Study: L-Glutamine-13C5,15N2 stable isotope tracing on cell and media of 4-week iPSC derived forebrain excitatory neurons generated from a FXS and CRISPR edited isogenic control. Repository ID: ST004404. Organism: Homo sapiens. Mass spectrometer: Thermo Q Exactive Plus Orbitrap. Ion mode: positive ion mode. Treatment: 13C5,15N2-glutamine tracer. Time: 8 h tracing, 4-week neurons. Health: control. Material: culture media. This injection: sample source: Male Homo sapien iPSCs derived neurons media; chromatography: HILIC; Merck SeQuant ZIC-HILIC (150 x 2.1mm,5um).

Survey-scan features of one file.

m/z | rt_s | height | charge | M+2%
81.018 | 617 | 3.3e4 | - | -
117.103 | 618 | 2.9e5 | - | -
336.140 | 618 | 1.7e5 | - | -
300.984 | 618 | 1.5e5 | - | -
382.865 | 618 | 6.4e4 | - | -
260.011 | 618 | 4.0e4 | - | -
122.007 | 618 | 3.4e4 | - | -
183.975 | 619 | 1.7e5 | - | -
300.892 | 619 | 1.4e5 | - | -
379.916 | 619 | 1.0e5 | - | -
313.064 | 619 | 8.4e4 | - | -
134.045 | 619 | 7.8e4 | - | -
278.910 | 619 | 7.5e4 | - | -
278.881 | 619 | 7.1e4 | - | -
167.093 | 619 | 6.1e4 | - | -
322.874 | 619 | 5.8e4 | - | -
259.957 | 619 | 4.6e4 | - | -
395.893 | 619 | 3.5e4 | - | -
440.825 | 619 | 3.2e4 | - | -
262.907 | 621 | 2.4e5 | - | -
291.082 | 621 | 1.3e5 | - | -
290.146 | 621 | 6.2e4 | - | -
134.072 | 621 | 5.2e4 | - | -
262.139 | 621 | 4.5e4 | - | -
115.070 | 621 | 4.2e4 | - | -
168.102 | 621 | 4.0e4 | - | -
458.848 | 621 | 3.9e4 | - | -
418.842 | 621 | 3.2e4 | - | -
242.642 | 622 | 6.0e5 | 2 | -
214.960 | 622 | 1.5e5 | - | -
322.965 | 622 | 5.3e4 | - | -
71.069 | 622 | 3.6e4 | - | -
484.277 | 624 | 6.4e4 | - | -
316.961 | 624 | 5.2e4 | - | -
117.091 | 624 | 3.6e4 | - | -
175.144 | 625 | 1.4e5 | - | -
182.093 | 625 | 4.7e4 | - | -
292.142 | 625 | 4.4e4 | - | -
183.113 | 625 | 3.4e4 | - | -
93.045 | 625 | 2.8e4 | - | -
